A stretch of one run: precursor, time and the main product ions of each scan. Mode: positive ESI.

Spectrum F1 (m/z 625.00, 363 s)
112.112 174
121.028 70
135.044 90
149.024 541
158.154 86
207.065 368
229.049 181
247.058 72
256.207 75
265.107 245
266.180 72
338.212 192
389.251 999
390.254 182
395.074 125
436.267 82
493.168 355
494.172 79
537.194 216
563.304 144
601.189 915
602.193 275

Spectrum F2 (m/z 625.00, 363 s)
112.112 116
135.044 48
149.023 292
158.154 56
207.066 207
229.050 69
244.207 43
256.206 56
265.107 163
338.211 154
389.251 744
390.254 138
412.285 47
483.126 58
493.168 269
494.172 59
508.284 42
537.194 150
563.304 103
601.189 999
602.193 291
603.195 67

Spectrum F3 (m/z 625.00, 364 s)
112.112 85
149.023 196
207.066 134
229.050 30
254.191 40
256.206 41
265.107 114
338.212 92
389.251 548
390.254 101
412.283 31
483.127 58
493.168 202
494.172 46
508.285 52
537.194 98
563.304 65
601.189 999
601.437 36
602.193 298
603.196 68
617.163 38

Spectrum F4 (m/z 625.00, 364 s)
112.113 77
149.024 179
207.065 117
222.128 33
254.192 59
256.206 35
265.107 99
338.212 52
389.251 452
390.254 85
483.126 57
493.168 187
494.172 39
508.285 55
537.194 85
563.304 50
601.189 999
601.437 37
602.193 292
603.196 69
617.164 35

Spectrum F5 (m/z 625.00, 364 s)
112.112 90
149.024 187
207.066 132
211.113 34
222.128 44
254.191 90
256.206 40
265.108 115
389.251 466
390.255 87
412.284 39
483.126 63
493.168 219
494.172 47
508.285 67
537.194 106
563.304 48
601.189 999
601.437 35
602.193 286
603.196 65
617.163 36

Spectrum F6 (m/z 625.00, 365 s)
112.112 157
149.023 260
207.066 206
211.114 61
222.128 66
252.175 50
254.191 145
256.206 66
265.108 180
389.251 659
390.255 122
412.284 73
427.267 62
483.127 71
493.168 330
494.172 74
508.284 81
537.195 173
563.303 63
601.189 999
602.194 277
603.197 63

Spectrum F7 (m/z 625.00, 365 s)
112.112 275
149.024 367
207.065 304
211.113 109
222.128 124
252.175 97
254.192 192
256.206 109
265.107 279
340.227 99
389.251 999
390.255 179
412.284 166
427.267 105
469.245 110
483.127 90
493.168 509
494.172 109
537.195 277
563.303 96
601.189 760
602.193 212

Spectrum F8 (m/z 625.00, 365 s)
112.112 320
149.023 365
207.066 349
211.113 126
222.128 170
229.050 91
247.058 95
252.175 125
254.192 147
256.206 119
265.108 307
340.228 99
389.251 999
390.255 184
412.285 269
469.242 225
493.168 522
494.172 104
537.194 283
563.304 141
601.189 320
607.330 105

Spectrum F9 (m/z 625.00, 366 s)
112.112 400
149.024 425
207.066 427
211.112 171
222.128 245
244.206 115
247.059 148
252.175 145
254.191 134
256.207 165
265.108 350
389.252 999
390.254 179
412.285 433
413.288 117
469.241 425
493.169 560
494.172 121
537.195 325
563.304 198
601.191 130
607.329 135

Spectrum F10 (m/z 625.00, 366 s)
112.112 609
114.092 167
149.024 609
207.066 602
211.112 251
222.128 329
244.207 158
247.058 230
252.175 179
254.192 151
256.206 221
265.108 461
389.251 999
390.255 200
412.285 666
413.288 171
469.241 649
493.169 687
519.278 159
537.195 414
563.304 263
607.330 195

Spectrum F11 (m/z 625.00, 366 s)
112.112 807
114.092 220
149.024 841
207.066 800
211.112 362
222.128 379
247.059 289
252.174 216
256.206 286
265.107 580
387.235 249
389.251 999
409.249 311
412.285 819
413.288 211
416.315 278
444.163 224
469.241 691
493.168 744
537.194 540
563.304 320
607.330 281

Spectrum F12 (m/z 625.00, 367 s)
112.112 995
149.024 979
207.066 999
211.112 346
222.128 279
256.206 341
259.218 239
265.107 626
387.235 327
389.250 768
409.248 423
412.285 582
416.316 558
441.210 258
444.163 469
469.241 464
493.169 735
519.278 261
537.195 605
563.304 325
607.330 464
619.440 333

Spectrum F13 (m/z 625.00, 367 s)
112.112 955
114.092 249
115.055 232
149.024 937
207.065 999
211.111 298
254.191 228
256.206 311
265.107 589
369.167 363
387.235 346
389.250 514
409.248 340
412.284 277
416.316 677
444.163 449
493.169 531
519.277 253
537.194 579
563.304 345
607.329 778
619.440 450

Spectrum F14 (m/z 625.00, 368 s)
112.113 729
149.023 652
207.066 733
211.113 196
252.175 225
254.191 196
256.206 238
265.107 447
369.168 427
387.234 303
389.249 262
416.316 521
428.352 303
444.163 282
493.169 287
506.356 231
530.296 208
537.195 440
563.303 358
607.330 999
608.333 264
619.440 326

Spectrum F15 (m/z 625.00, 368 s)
112.112 629
149.024 539
207.066 606
252.175 233
254.190 196
256.206 208
265.107 345
304.097 227
369.168 441
387.235 293
389.250 193
416.316 320
428.352 666
430.367 222
493.168 191
506.356 424
530.297 285
537.194 367
563.303 419
607.330 999
608.333 292
619.439 210

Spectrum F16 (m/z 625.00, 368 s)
112.112 552
114.092 140
149.023 397
207.065 481
252.175 177
254.190 200
256.206 184
265.107 291
304.097 395
369.168 325
387.235 271
416.316 174
428.352 999
429.355 284
430.366 223
433.277 159
506.356 443
530.297 329
537.194 287
563.304 370
607.330 813
608.333 222

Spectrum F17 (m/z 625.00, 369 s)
112.112 475
149.023 308
207.065 401
252.174 138
254.191 200
256.205 155
265.107 262
304.097 569
305.101 137
368.221 136
369.168 194
387.235 237
428.352 999
429.355 289
430.365 153
433.277 167
506.356 324
530.297 287
537.194 235
563.304 303
607.330 555
608.334 153

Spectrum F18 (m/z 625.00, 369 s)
112.113 621
149.024 383
207.066 494
240.175 158
252.175 170
254.191 259
256.207 187
258.222 190
265.108 300
304.097 923
305.101 220
368.222 323
387.235 300
428.352 999
429.356 284
433.276 258
506.357 273
530.298 261
537.195 302
563.304 311
607.330 612
608.335 173

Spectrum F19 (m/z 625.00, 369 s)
112.112 783
114.091 193
149.023 500
207.066 583
240.174 205
252.175 217
254.191 331
256.206 240
258.222 240
265.108 385
304.097 999
305.101 248
368.222 437
387.235 372
428.352 680
433.277 365
530.300 218
537.193 327
563.304 301
607.330 768
608.333 217
619.440 196

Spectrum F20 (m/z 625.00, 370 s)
112.112 999
114.092 270
149.023 704
207.065 783
240.175 245
254.191 399
256.205 258
258.221 297
265.107 517
304.097 754
350.211 309
367.116 326
368.222 425
387.234 478
428.351 392
433.277 506
461.141 261
537.194 385
563.304 313
607.329 981
608.333 267
619.440 478

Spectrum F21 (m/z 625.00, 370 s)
112.112 999
114.091 235
149.023 765
207.065 780
211.112 251
240.175 224
254.191 377
256.205 243
258.222 309
265.107 523
304.098 331
350.211 332
367.116 630
368.222 228
387.234 419
433.276 482
461.142 646
537.194 328
563.303 251
607.329 828
608.333 237
619.439 618

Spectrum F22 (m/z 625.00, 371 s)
112.112 793
114.092 195
149.023 763
207.066 678
211.112 212
247.058 225
254.191 293
256.206 201
258.221 256
265.107 528
350.211 235
367.116 801
387.234 272
433.277 451
437.278 173
442.351 175
461.141 999
462.146 212
537.194 262
607.329 592
608.333 160
619.440 485

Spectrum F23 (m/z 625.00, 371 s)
112.112 483
149.024 534
207.066 427
211.113 120
215.092 144
247.059 220
254.191 164
256.207 112
258.222 154
265.108 414
304.133 112
367.115 598
368.119 123
387.234 125
433.277 269
437.279 119
461.142 999
462.146 200
537.195 144
607.330 352
608.334 101
619.440 219

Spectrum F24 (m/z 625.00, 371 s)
112.112 292
114.091 68
149.023 366
207.066 313
211.112 67
215.091 134
247.058 185
254.191 99
256.206 71
258.221 105
265.107 340
281.115 64
304.133 95
329.137 66
367.115 367
368.120 70
433.277 154
461.142 999
462.146 218
537.195 79
607.330 210
619.438 78

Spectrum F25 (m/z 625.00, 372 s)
91.054 52
112.112 196
149.023 278
157.051 51
189.059 53
207.066 260
211.112 52
215.092 129
247.058 172
254.191 69
258.222 79
265.107 346
266.111 50
281.115 80
304.134 66
329.136 107
367.115 181
433.277 112
461.142 999
462.145 213
463.150 54
607.329 147

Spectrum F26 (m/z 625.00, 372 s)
91.054 51
112.112 140
115.054 45
149.024 225
157.050 45
189.058 46
207.065 232
211.112 45
215.091 112
247.058 157
254.191 49
258.222 57
265.107 350
266.111 53
281.115 84
329.136 176
367.116 86
433.277 81
461.142 999
462.145 210
463.151 59
607.329 80

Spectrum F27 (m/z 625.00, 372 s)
91.054 50
112.112 121
115.054 49
128.062 50
149.023 208
157.050 49
189.059 49
207.066 233
211.112 50
215.092 120
247.058 158
258.222 49
265.108 350
266.111 53
281.115 80
329.136 253
433.277 67
461.142 999
462.145 223
463.151 62
552.311 48
607.329 58

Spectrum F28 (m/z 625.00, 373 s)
91.054 54
112.112 107
115.054 50
128.062 55
149.024 200
157.050 50
207.065 228
211.112 51
215.092 120
247.058 169
265.107 336
266.111 49
281.115 58
329.136 312
330.140 53
433.277 60
461.142 999
462.145 216
463.150 56
513.267 80
552.311 47
607.330 49

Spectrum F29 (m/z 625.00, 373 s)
91.054 48
112.112 98
115.054 45
128.062 52
149.023 189
157.050 53
207.065 199
211.112 51
215.091 130
237.074 48
247.058 169
265.107 301
266.111 46
329.136 311
330.140 54
433.277 46
461.142 999
462.145 224
463.150 54
513.267 146
563.303 43
607.330 51

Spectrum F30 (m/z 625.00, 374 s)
91.054 39
112.112 85
128.063 40
149.024 178
157.050 60
207.066 183
211.112 44
215.092 147
237.074 51
247.058 175
254.191 39
265.108 231
270.222 50
324.232 121
329.136 257
330.140 46
461.143 999
462.146 225
463.149 42
513.268 221
514.270 53
607.330 54

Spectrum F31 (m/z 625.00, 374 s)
112.112 86
149.024 173
157.050 64
207.066 172
211.112 41
215.092 156
237.074 56
247.058 176
254.191 45
258.222 40
265.108 200
270.222 61
324.233 676
325.236 160
329.136 195
367.117 43
461.142 999
462.146 234
463.148 42
513.268 182
514.271 42
607.331 55

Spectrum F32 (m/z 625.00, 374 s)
112.112 81
149.023 182
157.050 61
207.066 174
215.092 159
237.074 52
247.058 175
254.191 43
258.222 41
265.107 190
270.222 57
280.206 39
309.209 41
324.232 797
325.236 137
329.136 109
367.116 46
461.142 999
462.145 227
463.149 45
513.268 109
607.329 49

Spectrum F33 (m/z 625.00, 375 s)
112.112 31
149.024 79
207.066 76
215.092 70
247.058 72
265.108 85
280.206 30
309.209 33
324.232 999
325.236 195
461.142 419
462.145 95

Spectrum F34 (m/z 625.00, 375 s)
149.024 43
207.065 42
215.092 36
247.058 37
265.107 49
324.232 999
325.236 220
461.142 217
462.145 50

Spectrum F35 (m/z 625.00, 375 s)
149.024 31
207.066 33
265.107 40
324.232 999
325.236 222
461.142 153
462.146 35

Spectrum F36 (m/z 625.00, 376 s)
149.024 32
207.065 37
265.107 44
324.232 999
325.236 210
461.142 153
462.146 36

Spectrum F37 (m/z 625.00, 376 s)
149.023 42
207.066 51
215.092 32
247.058 30
265.107 60
324.232 999
325.235 206
461.142 208
462.145 46

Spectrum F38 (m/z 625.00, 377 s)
112.112 50
124.112 45
149.024 141
152.108 102
157.050 41
207.066 176
215.092 103
229.048 39
247.058 103
254.190 50
255.084 32
258.222 36
265.108 185
292.189 44
324.233 999
325.236 236
403.101 31
461.142 678
462.146 147
463.152 38
569.128 33
607.330 41

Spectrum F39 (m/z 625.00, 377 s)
112.113 83
124.112 83
149.024 249
152.107 185
157.051 55
203.085 56
207.066 294
215.092 158
229.047 63
247.058 163
254.191 92
255.085 56
258.222 62
265.107 260
281.115 78
292.189 94
324.232 709
325.236 163
461.142 999
462.146 221
485.179 110
569.126 60

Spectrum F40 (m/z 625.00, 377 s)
112.112 92
149.023 312
152.107 155
203.085 82
205.101 88
207.066 326
215.091 154
229.048 73
247.058 185
254.191 92
258.222 69
265.107 253
281.116 120
292.189 79
305.100 112
324.232 307
325.236 69
353.229 81
453.116 147
461.142 999
462.146 217
485.179 169

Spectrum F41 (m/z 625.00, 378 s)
112.112 87
149.024 455
152.107 96
203.085 88
205.101 92
207.066 405
215.091 149
229.048 79
247.058 223
254.191 82
258.222 77
265.107 294
281.115 138
305.100 252
324.233 142
353.229 148
369.195 104
453.116 376
454.120 87
461.142 999
462.146 206
485.179 176

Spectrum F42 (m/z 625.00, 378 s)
112.112 105
149.024 740
203.085 82
207.066 544
215.092 149
229.047 90
247.058 321
254.191 90
258.222 96
265.107 401
268.206 87
281.115 139
305.100 524
324.233 103
353.229 213
369.195 130
453.115 813
454.119 182
461.142 999
462.145 215
477.303 90
485.178 153

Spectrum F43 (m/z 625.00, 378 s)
112.112 93
121.027 75
149.024 763
207.066 509
215.091 82
229.048 74
247.058 308
258.222 85
265.107 388
268.207 103
281.115 64
305.100 623
306.104 88
353.229 173
369.195 98
453.116 999
454.119 225
461.142 622
462.146 129
469.084 73
477.303 77
485.179 67

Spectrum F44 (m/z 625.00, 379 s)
112.112 75
121.027 68
149.024 725
150.027 57
207.065 450
229.047 64
247.058 271
258.222 75
265.107 358
268.206 97
283.169 96
305.100 623
306.104 88
353.229 155
369.194 86
453.116 999
454.119 224
461.142 387
462.145 82
469.084 73
475.098 67
477.303 65

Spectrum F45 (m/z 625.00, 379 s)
112.112 67
121.027 72
149.023 711
207.066 430
229.047 63
247.058 273
258.222 88
265.107 372
268.206 83
270.221 56
283.170 136
305.100 629
306.103 85
353.229 193
369.194 100
453.116 999
454.119 232
461.142 300
462.146 66
469.085 75
475.098 69
477.303 72

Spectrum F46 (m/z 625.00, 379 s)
112.112 75
121.027 75
149.024 689
207.066 444
247.058 280
258.222 115
265.107 387
268.206 67
283.170 158
305.100 620
306.103 84
353.229 309
369.195 152
453.115 999
454.119 227
461.142 319
462.146 66
469.084 71
475.098 67
477.303 73
557.293 107
607.330 65

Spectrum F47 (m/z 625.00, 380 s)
112.112 90
149.023 709
207.066 524
247.058 315
254.191 93
258.222 171
265.107 475
283.169 150
305.100 613
306.103 86
353.229 601
354.232 112
369.195 266
453.116 999
454.120 224
461.142 442
462.146 91
477.303 92
493.169 116
557.293 325
558.296 95
607.329 91

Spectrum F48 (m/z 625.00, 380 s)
112.112 126
149.024 846
207.066 676
247.058 349
254.191 135
258.222 251
265.108 588
283.170 109
305.100 625
353.229 975
354.232 186
369.195 407
410.270 216
416.316 172
453.116 999
454.120 220
461.142 600
462.146 126
493.169 320
557.294 750
558.297 209
607.330 116

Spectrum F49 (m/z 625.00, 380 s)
112.112 122
121.028 156
149.023 999
207.066 765
247.058 348
254.191 133
258.222 216
265.108 580
305.100 589
353.229 838
354.232 160
369.195 369
410.269 441
411.272 131
416.316 215
453.115 958
454.119 210
461.142 547
493.168 538
494.172 123
557.293 864
558.296 231

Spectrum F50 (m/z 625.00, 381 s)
121.028 223
149.023 999
150.027 83
207.065 622
229.050 100
247.058 239
258.222 106
265.107 403
305.100 429
353.229 321
369.195 132
395.074 281
410.269 414
411.272 110
416.316 121
453.116 727
454.119 159
461.142 250
493.168 497
494.172 104
557.293 412
558.296 111

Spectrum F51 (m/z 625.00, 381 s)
121.029 271
149.024 999
150.027 85
207.065 527
208.069 61
229.050 78
247.058 165
258.222 51
265.107 287
305.100 309
353.229 85
395.074 565
396.077 110
410.269 245
411.272 70
444.163 67
453.115 513
454.119 116
461.142 113
493.168 381
494.172 83
557.293 142

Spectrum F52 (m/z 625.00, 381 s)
121.029 312
149.024 999
149.147 41
150.027 89
207.065 500
208.069 59
229.050 78
247.058 137
265.108 256
305.100 250
355.081 48
395.074 808
396.077 151
410.269 158
411.039 53
444.163 74
453.115 393
454.119 86
461.142 65
493.168 342
494.172 76
557.293 50

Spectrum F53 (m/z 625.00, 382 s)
121.029 333
149.024 999
150.027 89
151.033 64
207.066 472
208.069 55
229.050 79
247.058 102
265.108 241
297.040 42
305.100 189
355.082 53
395.074 963
396.078 185
410.270 88
411.039 57
444.163 63
453.116 298
454.120 63
461.143 48
493.169 312
494.172 68

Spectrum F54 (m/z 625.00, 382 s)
121.029 326
149.024 977
150.027 84
151.033 117
207.066 430
208.069 51
229.049 68
247.058 75
265.107 226
297.040 43
305.100 135
353.229 53
355.082 58
395.074 999
396.077 195
410.269 49
411.039 56
440.353 41
453.116 205
454.120 43
493.168 276
494.171 57

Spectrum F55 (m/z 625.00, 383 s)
121.029 326
149.024 999
150.027 87
151.033 217
207.066 431
208.069 50
229.049 70
233.112 43
247.058 71
265.107 237
297.040 42
305.100 130
353.229 125
355.082 55
395.074 900
396.077 169
411.040 56
440.352 120
453.116 190
454.119 40
493.168 260
494.172 56

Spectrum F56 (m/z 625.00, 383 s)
121.029 296
149.024 999
150.027 81
151.033 339
207.066 455
229.049 74
233.112 74
247.058 88
258.222 64
265.108 281
305.100 174
353.229 218
369.195 83
395.074 678
396.077 125
440.353 285
441.356 83
453.116 266
454.120 60
493.169 260
494.173 55
607.330 57

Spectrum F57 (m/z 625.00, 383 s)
121.029 251
149.023 999
151.033 448
207.066 553
229.050 93
232.113 103
233.112 110
236.143 103
247.058 141
258.222 102
265.108 366
270.222 92
305.100 283
353.229 277
369.195 122
395.074 364
440.352 479
441.355 139
453.116 444
454.119 101
493.168 353
607.330 88

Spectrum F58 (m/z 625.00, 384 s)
121.028 193
149.024 999
151.033 433
207.066 657
229.051 120
230.118 120
232.113 180
233.112 120
236.144 203
247.058 187
258.222 159
265.107 532
270.222 151
305.100 363
353.229 236
369.195 120
395.074 154
440.352 564
441.356 161
453.116 577
493.168 761
494.173 162

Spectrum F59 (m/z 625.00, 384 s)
112.113 105
148.040 113
149.024 577
151.033 179
207.066 482
230.118 138
232.113 111
236.144 177
247.058 105
254.192 92
258.222 132
265.108 528
270.222 122
305.100 202
353.229 121
386.306 87
440.352 266
441.210 210
453.116 323
493.168 999
494.172 226
497.142 147

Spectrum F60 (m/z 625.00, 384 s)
112.112 65
148.040 85
149.024 347
207.066 330
229.055 80
230.118 100
236.144 118
251.092 69
254.191 62
258.222 83
265.108 462
266.111 67
270.222 83
272.237 85
305.100 78
353.230 99
440.353 78
441.210 268
453.116 116
493.169 999
494.172 219
497.142 253

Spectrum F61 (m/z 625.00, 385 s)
112.112 51
148.040 52
149.024 289
193.050 82
207.066 284
229.060 96
230.118 66
236.144 85
251.092 112
258.222 67
265.108 470
266.111 69
270.222 68
272.237 110
353.230 113
369.195 59
441.210 279
442.214 56
493.168 999
494.172 223
497.142 418
498.146 94

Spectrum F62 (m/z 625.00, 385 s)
112.112 46
149.024 331
189.056 54
193.050 107
207.066 288
229.059 88
236.144 63
251.092 180
258.222 68
265.107 507
266.111 76
270.222 67
272.238 140
353.230 121
369.195 57
441.210 245
442.213 50
493.168 999
494.172 219
497.142 679
498.146 155
521.329 46

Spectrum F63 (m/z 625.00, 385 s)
149.024 425
189.055 59
193.050 121
207.066 323
229.058 82
236.143 54
251.092 266
258.222 75
265.108 591
266.111 85
270.222 75
272.238 159
353.230 97
369.196 51
441.210 165
444.384 57
493.168 999
494.172 218
497.142 999
498.146 235
521.330 62
601.319 67

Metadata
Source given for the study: cover crops
Study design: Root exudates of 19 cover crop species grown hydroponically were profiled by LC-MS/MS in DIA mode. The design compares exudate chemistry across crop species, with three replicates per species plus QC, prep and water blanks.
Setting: hydroponic
Method: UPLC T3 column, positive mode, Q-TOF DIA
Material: root exudate
Study: CoverCrop RootExudates LCMS/MS DIA
